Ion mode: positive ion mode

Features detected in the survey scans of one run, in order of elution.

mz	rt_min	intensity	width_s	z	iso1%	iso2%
142.969	1.57	7.1e0	5	-	-	-
128.954	1.58	2.6e1	6	-	-	-
170.084	1.58	1.2e1	4	-	-	-
330.068	1.59	4.1e0	5	-	-	-
113.966	1.60	2.8e1	10	-	-	-
152.072	1.60	6.1e0	5	-	-	-
193.935	1.61	1.0e1	4	-	-	-
229.970	1.62	9.1e0	3	-	-	-
215.945	1.64	7.1e0	5	-	-	-
186.961	1.65	1.2e1	5	-	-	-
127.038	1.65	6.1e0	4	-	-	-
306.013	1.65	5.1e0	5	-	-	-
182.969	1.66	8.1e0	3	-	-	-
115.970	1.67	7.1e0	3	-	-	-
307.086	1.67	3.0e0	4	-	-	-
151.083	1.68	2.0e0	6	-	-	-
130.971	1.69	3.1e1	11	-	-	-
112.957	1.70	6.1e0	3	-	-	-
238.934	1.71	3.0e0	4	-	-	-
141.000	1.71	3.0e0	8	-	-	-
261.066	1.71	2.0e0	3	-	-	-
145.938	1.72	1.6e1	10	-	-	-
643.168	1.72	1.4e1	8	-	-	-
111.009	1.72	5.5e0	6	-	-	-
160.110	1.72	2.0e0	4	-	-	-
102.093	1.73	1.0e1	4	-	-	-
142.961	1.74	8.2e0	5	-	-	-
322.598	1.75	2.5e1	5	-	-	-
143.958	1.75	1.2e1	3	-	-	-
143.038	1.75	4.1e0	7	-	-	-
113.964	1.76	1.9e1	4	-	-	-
115.971	1.77	5.1e0	5	-	-	-
137.967	1.77	4.1e0	4	-	-	-
556.138	1.78	6.1e0	4	-	-	-
157.032	1.79	7.1e0	4	-	-	-
128.959	1.80	2.8e1	9	-	-	-
190.070	1.80	1.4e1	4	-	-	-
645.192	1.80	7.1e0	4	-	-	-
106.994	1.80	2.0e0	4	-	-	-
128.953	1.81	2.5e1	3	-	-	-
213.996	1.81	3.0e0	4	-	-	-
259.963	1.81	2.0e0	3	-	-	-
130.965	1.82	2.5e1	4	-	-	-
139.962	1.82	4.1e0	4	-	-	-
333.154	1.83	1.8e1	4	-	-	-
261.099	1.84	1.1e1	5	-	-	-
383.036	1.84	4.1e0	3	-	-	-
205.043	1.85	2.4e1	4	-	-	-
114.973	1.85	7.1e0	6	-	-	-
171.153	1.85	2.0e0	3	-	-	-
119.053	1.87	2.9e1	3	-	-	-
666.084	1.87	2.7e1	5	-	-	-
111.024	1.87	7.9e0	5	-	-	-
129.041	1.87	4.1e0	3	-	-	-
189.957	1.88	2.7e1	3	-	-	-
270.170	1.88	5.1e0	3	-	-	-
213.987	1.89	2.3e1	4	-	-	-
171.988	1.89	9.1e0	4	-	-	-
115.039	1.89	5.1e0	3	-	-	-
281.055	1.89	5.1e0	2	-	-	-
219.139	1.89	2.5e1	3	-	-	-
145.968	1.90	1.5e1	3	-	-	-
778.956	1.90	2.0e0	3	-	-	-
261.956	1.91	5.1e0	2	-	-	-
142.051	1.92	2.1e1	4	-	-	-
111.985	1.92	6.1e0	4	-	-	-
229.161	1.93	3.3e1	5	-	-	-
242.166	1.93	8.1e0	4	-	-	-
169.015	1.94	3.4e1	5	-	-	-
205.038	1.94	2.9e1	4	-	-	-
116.071	1.94	9.1e0	5	-	-	-
223.067	1.94	4.1e0	4	-	-	-
117.939	1.95	7.1e0	5	-	-	-
289.089	1.96	4.1e0	5	-	-	-
149.954	1.97	4.1e0	5	-	-	-
291.107	1.97	4.1e0	2	-	-	-
306.042	1.98	4.1e0	4	-	-	-
130.969	1.99	2.9e1	9	-	-	-
154.972	2.00	1.0e1	5	-	-	-
111.970	2.00	4.1e0	7	-	-	-
141.009	2.01	3.0e0	4	-	-	-
110.023	2.01	3.0e0	4	-	-	-
186.966	2.02	1.4e1	3	-	-	-
149.954	2.02	4.1e0	5	-	-	-
287.978	2.03	2.0e0	3	-	-	-
144.971	2.03	2.0e0	4	-	-	-
116.073	2.04	2.5e1	3	-	-	-
143.967	2.04	7.6e0	3	-	-	-
182.074	2.04	7.1e0	5	-	-	-
100.510	2.04	6.1e0	4	-	-	-
129.956	2.04	3.0e0	5	-	-	-
115.965	2.09	6.1e0	2	-	-	-
115.973	2.11	8.1e0	4	-	-	-
268.105	2.12	2.1e1	3	-	-	-
100.508	2.12	5.1e0	3	-	-	-
106.991	2.12	3.0e0	4	-	-	-
303.881	2.12	2.0e0	6	-	-	-
201.118	2.13	5.1e0	4	-	-	-
514.148	2.13	3.0e0	5	-	-	-
322.095	2.14	7.1e0	4	-	-	-
